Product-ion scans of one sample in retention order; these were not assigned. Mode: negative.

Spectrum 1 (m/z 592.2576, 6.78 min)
big peaks (above 50% of base peak): 592.251 | mid-size peaks (10-50%): 504.184,548.230,335.069,337.702,430.161,512.179,562.245

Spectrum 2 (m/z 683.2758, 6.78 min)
big peaks (above 50% of base peak): 683.281,261.137,673.199,673.246 | mid-size peaks (10-50%): 664.108,290.088,605.262,605.282,623.073,639.269,664.137,671.108

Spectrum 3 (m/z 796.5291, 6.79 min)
big peaks (above 50% of base peak): 796.531 | mid-size peaks (10-50%): 752.488 | small peaks (below 10%): 683.317,737.050,154.051,641.093,683.247,683.288,684.280,699.058,736.142,752.453

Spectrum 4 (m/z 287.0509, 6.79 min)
big peaks (above 50% of base peak): 88.039,132.029 | mid-size peaks (10-50%): 59.015,115.002

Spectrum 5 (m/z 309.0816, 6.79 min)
big peaks (above 50% of base peak): 154.062 | mid-size peaks (10-50%): 132.031 | small peaks (below 10%): 93.044,137.037,88.041,115.008,136.050,72.006,110.073,128.032,180.068,67.028,74.023,87.007,109.031,118.037,128.041,156.088,163.044

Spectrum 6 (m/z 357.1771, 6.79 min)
big peaks (above 50% of base peak): 59.013,74.022,78.957,115.047,154.062,269.154 | mid-size peaks (10-50%): 78.964,109.039,114.054,115.061,127.049,141.060,146.043,147.030,174.980,176.044,192.993,194.125,220.076,251.150,271.080,313.137

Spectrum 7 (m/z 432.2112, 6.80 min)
big peaks (above 50% of base peak): 358.170 | mid-size peaks (10-50%): 115.052,370.177,145.063,202.121,388.177,145.099,173.065,215.145,239.145 | small peaks (below 10%): 104.031,126.020,142.057,145.092,155.043,158.129,185.052,195.050,210.994,212.048,212.097,224.069,272.157,295.152,312.106,314.182,370.137,370.153,402.177,402.193

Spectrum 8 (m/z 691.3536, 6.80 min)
big peaks (above 50% of base peak): 691.348 | mid-size peaks (10-50%): 673.213 | small peaks (below 10%): 154.060,673.323,369.180,466.232,673.246,673.344,674.242,689.166

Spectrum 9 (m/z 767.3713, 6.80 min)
big peaks (above 50% of base peak): 767.362 | small peaks (below 10%): 691.359,737.355,692.316,692.331,708.062,737.378,749.327,764.978,298.153,537.270,567.277,673.221,691.303,692.353,749.377,764.950

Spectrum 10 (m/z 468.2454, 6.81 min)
big peaks (above 50% of base peak): 211.108 | mid-size peaks (10-50%): 394.244,438.242 | small peaks (below 10%): 167.073,224.139,114.051,167.089,290.998,394.258,438.210,450.225,451.227

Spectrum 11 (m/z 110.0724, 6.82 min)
big peaks (above 50% of base peak): 76.973

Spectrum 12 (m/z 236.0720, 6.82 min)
big peaks (above 50% of base peak): 154.064,93.044 | mid-size peaks (10-50%): 59.013,59.020,61.987,86.015,89.019,110.074,137.034

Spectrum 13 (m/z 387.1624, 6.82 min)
big peaks (above 50% of base peak): 387.165,144.077,145.058,167.049,180.098,201.097,201.113 | mid-size peaks (10-50%): 41.998,59.013,74.025,78.957,110.034,123.058,127.051,145.048,184.063,197.015,272.143

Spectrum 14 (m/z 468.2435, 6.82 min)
big peaks (above 50% of base peak): 211.102,394.244,438.245,468.246 | mid-size peaks (10-50%): 155.033,197.096,224.135,230.996,381.183,424.153,438.204

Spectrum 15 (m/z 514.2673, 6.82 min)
big peaks (above 50% of base peak): 59.011,114.055,129.066,154.058,186.089,211.110,253.091,254.999,380.144,466.205,468.224,468.243,468.258,484.237

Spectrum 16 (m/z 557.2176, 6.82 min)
big peaks (above 50% of base peak): 557.218 | mid-size peaks (10-50%): 472.234,514.270,132.024,323.137,367.064,398.140,420.183,427.118,441.210,442.178,460.039,472.253,475.998,513.181,513.216,513.245,515.246,527.250

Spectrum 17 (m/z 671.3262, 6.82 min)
big peaks (above 50% of base peak): 671.319 | mid-size peaks (10-50%): 406.242,252.176,450.252 | small peaks (below 10%): 100.040,328.035,450.222,89.025,119.037,160.059,321.127,328.046,522.030,627.324,627.352,655.043

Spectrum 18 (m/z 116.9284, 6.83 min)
big peaks (above 50% of base peak): 99.925

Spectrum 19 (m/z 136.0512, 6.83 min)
big peaks (above 50% of base peak): 67.025

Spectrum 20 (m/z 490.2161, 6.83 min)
big peaks (above 50% of base peak): 172.110,299.088 | mid-size peaks (10-50%): 96.011,179.044,269.122,490.220,153.064,202.071,370.172,472.192 | small peaks (below 10%): 100.039,119.028,146.048,153.075,154.062,197.057,200.059,253.080,352.154,421.151,472.173,59.014,89.026,101.019,119.037,137.032,182.051,195.076,239.063,253.094,254.089,270.100,270.118,283.106,326.170,370.148

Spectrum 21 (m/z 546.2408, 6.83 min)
big peaks (above 50% of base peak): 100.043,281.162,325.151,119.034,153.115,210.087,346.053 | mid-size peaks (10-50%): 59.010,89.025,127.051,160.061,302.094,346.026,367.048,426.077,448.066,502.292,508.104,516.283

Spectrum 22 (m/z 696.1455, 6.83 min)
big peaks (above 50% of base peak): 696.145 | mid-size peaks (10-50%): 664.123 | small peaks (below 10%): 429.060,664.097,408.014,409.014,546.218,546.248,154.062,210.091,272.943,313.152,325.153,346.058,429.028,441.251,635.016,664.072,666.304,678.298,693.937

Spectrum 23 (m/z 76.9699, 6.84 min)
big peaks (above 50% of base peak): 59.973,76.972

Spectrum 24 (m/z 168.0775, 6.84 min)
big peaks (above 50% of base peak): 78.956,100.036

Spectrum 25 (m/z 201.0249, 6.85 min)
big peaks (above 50% of base peak): 59.013

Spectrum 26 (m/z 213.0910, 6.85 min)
big peaks (above 50% of base peak): 78.958,98.036 | mid-size peaks (10-50%): 42.001,155.066

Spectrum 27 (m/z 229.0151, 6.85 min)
big peaks (above 50% of base peak): 78.958,114.055 | mid-size peaks (10-50%): 171.003,96.964,96.971,101.022,171.010

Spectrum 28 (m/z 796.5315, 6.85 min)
big peaks (above 50% of base peak): 796.524 | mid-size peaks (10-50%): 664.134 | small peaks (below 10%): 664.065,752.488,154.062,665.115,736.943

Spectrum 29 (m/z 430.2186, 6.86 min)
big peaks (above 50% of base peak): 428.211 | mid-size peaks (10-50%): 145.064,115.056,354.203,114.053,430.214,242.149,312.196,398.208 | small peaks (below 10%): 167.082,184.111,239.061,239.146,283.135,356.219,410.205,116.062,131.043,146.067,147.069,155.044,168.022,180.111,242.162,255.184,311.094,313.157,336.201,355.217,400.196,412.217,73.040,82.029,97.034,117.051,313.207

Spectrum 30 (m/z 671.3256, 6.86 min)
big peaks (above 50% of base peak): 671.327 | mid-size peaks (10-50%): 586.269,406.242 | small peaks (below 10%): 450.234,100.037,119.036,160.065,321.140,586.306,89.025,220.087,252.153,321.119,349.183,365.172,407.254,490.210,586.140,627.328,669.253

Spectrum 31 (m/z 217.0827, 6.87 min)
big peaks (above 50% of base peak): 88.038 | mid-size peaks (10-50%): 61.987,128.033,59.013 | small peaks (below 10%): 84.046,155.082,41.999,42.033,82.026,99.056,109.037,111.057,137.072,181.061,41.002,54.037,71.014,73.043,74.025,86.020,101.035,112.041,127.046,156.965

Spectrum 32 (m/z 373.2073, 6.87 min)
big peaks (above 50% of base peak): 215.151,301.148 | mid-size peaks (10-50%): 145.096,338.165,331.153,155.047,166.086,182.042,205.046,250.189,313.142,313.157 | small peaks (below 10%): 59.013,96.006,98.017,109.012,114.017,129.067,133.011,145.113,151.035,155.031,158.124,168.022,169.029,183.042,183.105,184.103,185.050,202.119,214.134,227.140,239.072,240.166,257.145,269.147

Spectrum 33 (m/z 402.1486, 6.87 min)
big peaks (above 50% of base peak): 206.067,154.064,225.095 | mid-size peaks (10-50%): 96.971,110.071,134.047,162.073,163.105,174.040,208.027,88.036,100.036,128.028,130.052,162.014,163.094,255.136,302.102,342.057,372.214

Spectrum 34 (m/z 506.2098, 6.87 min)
big peaks (above 50% of base peak): 342.138,506.208,386.173 | mid-size peaks (10-50%): 225.051,462.185,242.075,489.190,259.104 | small peaks (below 10%): 145.064,285.129,286.098,488.209,113.036,127.049,223.120,225.099,302.114,372.143,405.155,444.169,88.036,145.074,154.065,185.063,196.064,198.088,206.069,267.106,269.076,285.113,325.103,325.128,343.142,387.173,416.172,488.193

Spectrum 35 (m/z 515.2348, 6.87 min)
big peaks (above 50% of base peak): 515.230 | mid-size peaks (10-50%): 342.146,506.196,386.173,119.034,386.148,386.184,462.188 | small peaks (below 10%): 101.026,114.055,145.062,160.063,220.081,225.049,242.071,242.084,285.120,345.024,489.194,100.043,119.045,132.029,142.047,179.081,189.082,259.102,269.062,269.089,286.100,294.144,325.118,331.155,335.082,416.183,463.194,480.253

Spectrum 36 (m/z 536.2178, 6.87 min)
big peaks (above 50% of base peak): 492.194,328.122 | mid-size peaks (10-50%): 536.225,61.989,515.236,372.143,211.039,228.062,355.114,416.172,435.177,448.173,462.181 | small peaks (below 10%): 131.043,154.058,211.020,242.075,272.087,315.122,316.106,316.123,342.122,358.133,405.135,448.134,474.172,475.167,506.202,518.191

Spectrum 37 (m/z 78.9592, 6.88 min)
big peaks (above 50% of base peak): 78.962 | mid-size peaks (10-50%): 62.964

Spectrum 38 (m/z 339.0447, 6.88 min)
big peaks (above 50% of base peak): 120.013,143.043 | mid-size peaks (10-50%): 163.019,59.015,145.989 | small peaks (below 10%): 99.052,109.034,131.022,175.013,177.028,201.999

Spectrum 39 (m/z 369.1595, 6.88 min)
big peaks (above 50% of base peak): 301.150,215.151,145.099,158.131 | mid-size peaks (10-50%): 155.045,184.103,202.125,339.142,339.153,369.159,134.045,168.024,214.046,215.166,257.160,313.155,84.008,116.030,126.012,154.058,156.025,158.138,167.049,185.054,188.935,196.117,202.107,218.074,257.174,258.119,271.138,331.142,351.126

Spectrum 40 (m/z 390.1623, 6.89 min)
big peaks (above 50% of base peak): 74.028,171.037,255.105 | mid-size peaks (10-50%): 59.013,96.971,110.024,127.037,134.042,171.001,187.006,214.982,301.145,330.128,339.135,360.133,369.148

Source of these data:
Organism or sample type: Homo sapiens
MS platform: ABI Sciex 6600 TripleTOF
Study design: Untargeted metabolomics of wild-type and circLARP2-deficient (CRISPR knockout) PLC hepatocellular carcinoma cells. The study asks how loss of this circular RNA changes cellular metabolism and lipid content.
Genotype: wild type
Strain: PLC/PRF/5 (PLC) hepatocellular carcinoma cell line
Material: Cultured cells
Sample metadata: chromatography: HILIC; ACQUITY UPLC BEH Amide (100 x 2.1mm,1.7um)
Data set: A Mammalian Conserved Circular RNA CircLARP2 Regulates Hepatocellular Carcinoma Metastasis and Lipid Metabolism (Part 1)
